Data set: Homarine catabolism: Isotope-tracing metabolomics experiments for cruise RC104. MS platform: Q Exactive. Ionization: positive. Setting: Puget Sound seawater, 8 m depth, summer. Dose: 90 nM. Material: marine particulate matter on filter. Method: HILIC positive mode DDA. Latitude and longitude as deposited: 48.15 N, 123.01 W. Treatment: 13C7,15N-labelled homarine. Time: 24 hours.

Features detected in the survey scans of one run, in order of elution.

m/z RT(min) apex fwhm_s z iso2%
94.547 15.98 6.8e3 24 - -
90.055 15.98 6.6e3 32 - -
313.000 15.98 5.9e3 21 - -
219.989 16.00 1.1e4 10 - -
208.170 16.00 6.1e3 29 - -
252.144 16.02 6.4e3 24 - -
189.970 16.02 5.8e3 8 - -
253.965 16.05 8.3e3 72 - -
300.904 16.05 7.0e3 40 - -
229.950 16.05 6.8e3 20 - -
254.862 16.09 9.6e3 76 - -
90.111 16.09 6.5e3 51 - -
102.536 16.12 6.9e3 24 - -
334.089 16.14 2.3e4 514 - -
165.147 16.14 7.4e3 28 - -
126.041 16.14 6.3e3 7 - -
140.015 16.19 1.7e4 431 - -
303.929 16.19 7.0e3 15 - -
136.946 16.19 6.9e3 52 - -
206.934 16.19 6.9e3 51 - -
235.967 16.19 5.8e3 9 - -
156.991 16.21 2.5e4 261 - -
138.969 16.21 1.5e4 432 - -
392.855 16.23 6.5e3 17 - -
197.128 16.23 6.4e3 10 - -
73.078 16.23 6.1e3 39 - -
156.983 16.26 7.2e3 27 - -
151.096 16.26 6.2e3 8 - -
184.003 16.28 8.1e3 325 - -
236.893 16.28 7.2e3 20 - -
308.930 16.28 6.8e3 136 - -
172.958 16.30 6.9e3 38 - -
114.968 16.33 6.9e3 22 - -
399.027 16.33 6.7e3 46 - -
87.056 16.33 6.2e3 34 - -
101.079 16.35 7.5e3 92 - -
189.970 16.35 6.8e3 10 - -
289.917 16.35 5.8e3 24 - -
83.086 16.40 7.0e3 21 - -
88.022 16.40 6.5e3 10 - -
140.082 16.40 6.2e3 16 - -
298.126 16.42 1.0e4 111 - -
207.914 16.44 6.9e3 34 - -
222.112 16.44 6.6e3 45 - -
141.113 16.46 6.8e3 15 - -
125.071 16.49 1.6e4 41 - -
244.191 16.49 6.4e3 21 - -
142.086 16.49 6.1e3 24 - -
107.967 16.51 1.1e4 323 - -
220.887 16.51 8.1e3 95 - -
115.964 16.51 6.1e3 11 - -
189.160 16.54 2.5e4 24 - -
99.100 16.54 5.9e3 21 - -
180.964 16.54 5.9e3 15 - -
327.943 16.56 8.4e3 60 - -
103.051 16.56 6.4e3 10 - -
134.096 16.56 5.8e3 28 - -
469.821 16.58 9.1e3 70 - -
422.894 16.58 6.9e3 62 - -
158.096 16.58 6.9e3 16 - -
123.049 16.61 1.1e4 66 - -
252.916 16.61 5.9e3 17 - -
141.022 16.61 5.8e3 20 - -
318.843 16.63 1.1e4 264 - -
184.037 16.63 8.3e3 117 - -
73.040 16.63 6.8e3 18 - -
296.926 16.65 6.6e3 25 - -
229.072 16.65 5.9e3 38 - -
333.055 16.67 1.5e4 174 - -
229.950 16.67 6.3e3 36 - -
98.080 16.67 5.8e3 16 - -
117.102 16.70 8.1e3 125 - -
197.128 16.70 5.9e3 40 - -
198.009 16.72 1.3e4 83 - -
231.983 16.72 8.6e3 152 - -
89.060 16.72 7.6e3 220 - -
242.914 16.72 6.0e3 77 - -
116.071 16.75 3.7e4 30 - -
159.113 16.75 9.9e3 41 - -
114.559 16.75 7.4e3 24 - -
145.985 16.77 6.1e3 35 - -
88.022 16.77 6.0e3 17 - -
304.902 16.79 7.5e3 54 - -
115.087 16.81 9.6e3 44 - -
156.983 16.81 6.0e3 15 - -
492.323 16.81 5.8e3 17 - -
138.987 16.84 7.1e3 28 - -
136.946 16.84 6.9e3 24 - -
208.170 16.86 6.9e3 63 - -
199.189 16.86 6.1e3 18 - -
141.977 16.89 6.8e3 133 - -
282.933 16.89 6.2e3 24 - -
125.071 16.91 1.3e4 9 - -
73.078 16.91 7.4e3 78 - -
247.907 16.93 9.4e3 83 - -
378.905 16.96 8.0e3 160 - -
87.056 16.96 6.2e3 12 - -
138.055 16.96 5.8e3 18 - -
245.927 16.98 1.5e4 222 - -
450.907 16.98 8.6e3 60 - -
412.830 16.98 8.6e3 101 - -
207.914 16.98 7.4e3 24 - -
141.113 17.00 6.8e3 13 - -
300.904 17.03 8.6e3 260 - -
181.163 17.03 6.9e3 43 - -
419.915 17.03 6.2e3 20 - -
152.128 17.03 6.0e3 10 - -
125.071 17.05 1.2e4 8 - -
187.126 17.05 7.8e3 46 - -
368.866 17.05 7.6e3 6 - -
102.536 17.05 7.3e3 42 - -
100.051 17.05 6.4e3 35 - -
383.399 17.07 3.6e4 357 - -
361.919 17.07 6.1e3 27 - -
355.368 17.07 5.9e3 36 - -
198.128 17.10 7.2e3 80 - -
215.145 17.10 6.0e3 18 - -
165.064 17.12 6.7e3 20 - -
114.559 17.12 6.0e3 20 - -
141.022 17.12 5.9e3 15 - -
124.037 17.12 5.9e3 22 - -
184.037 17.15 7.2e3 81 - -
220.887 17.15 6.8e3 37 - -
374.857 17.15 5.9e3 14 - -
303.929 17.15 5.9e3 27 - -
235.967 17.17 6.4e3 14 - -
163.033 17.19 2.0e4 294 - -
145.934 17.19 6.1e3 17 - -
392.855 17.24 6.7e3 62 - -
182.077 17.24 6.3e3 81 - -
229.950 17.24 6.1e3 21 - -
174.124 17.24 5.9e3 21 - -
125.082 17.26 8.1e3 68 - -
313.000 17.26 7.2e3 10 - -
193.133 17.26 6.9e3 43 - -
189.970 17.26 6.0e3 24 - -
206.934 17.28 7.9e3 97 - -
239.932 17.31 8.4e3 114 - -
381.868 17.31 7.0e3 39 - -
252.916 17.31 6.0e3 20 - -
125.071 17.33 1.3e4 16 - -
83.086 17.33 7.3e3 17 - -
324.859 17.33 5.9e3 54 - -
117.139 17.36 8.6e3 137 - -
146.925 17.36 6.5e3 95 - -
177.976 17.38 9.1e3 206 - -
168.044 17.38 6.6e3 42 - -
150.027 17.38 6.4e3 96 - -
342.861 17.38 6.1e3 46 - -
420.331 17.42 6.7e3 14 - -
324.217 17.45 8.6e3 125 - -
142.996 17.45 7.4e3 30 - -
181.163 17.45 7.2e3 45 - -
154.005 17.45 5.8e3 13 - -
94.547 17.47 7.8e3 34 - -
156.983 17.47 6.2e3 13 - -
102.067 17.49 7.7e3 95 - -
161.128 17.49 7.2e3 45 - -
198.896 17.49 6.0e3 40 - -
142.005 17.54 7.2e3 17 - -
179.064 17.54 7.0e3 192 - -
101.079 17.54 6.4e3 20 - -
125.071 17.57 1.4e4 11 - -
362.927 17.57 1.4e4 223 - -
197.128 17.57 7.7e3 31 - -
167.047 17.57 7.4e3 137 - -
162.128 17.57 7.3e3 69 - -
208.170 17.57 6.4e3 10 - -
73.077 17.59 7.2e3 65 - -
87.056 17.59 6.9e3 7 - -
361.893 17.62 8.0e3 71 - -
141.022 17.62 6.3e3 13 - -
146.081 17.62 5.8e3 27 - -
88.088 17.64 6.9e3 253 - -
172.958 17.64 6.6e3 41 - -
166.050 17.64 6.6e3 40 - -
97.065 17.64 5.8e3 18 - -
215.146 17.66 5.8e3 13 - -
105.074 17.69 9.5e3 194 - -
175.952 17.69 6.4e3 35 - -
303.903 17.71 3.6e4 506 - -
225.029 17.71 8.7e3 228 - -
422.894 17.71 8.0e3 174 - -
124.097 17.71 5.9e3 38 - -
164.930 17.76 8.1e3 164 - -
229.950 17.76 6.5e3 13 - -
321.901 17.78 6.6e3 170 - -
284.197 17.80 4.1e4 524 - -
392.855 17.80 5.9e3 36 - -
261.946 17.83 3.2e4 379 - -
217.950 17.83 1.2e4 237 - -
226.180 17.83 8.0e3 217 - -
333.907 17.83 6.1e3 13 - -
218.895 17.85 3.9e4 488 - -
436.342 17.85 1.0e4 75 - -
134.096 17.88 5.8e3 8 - -
156.077 17.89 1.4e4 185 - -
349.926 17.89 6.2e3 15 - -
340.267 17.92 2.7e4 464 - -
60.058 17.92 6.4e3 12 - -
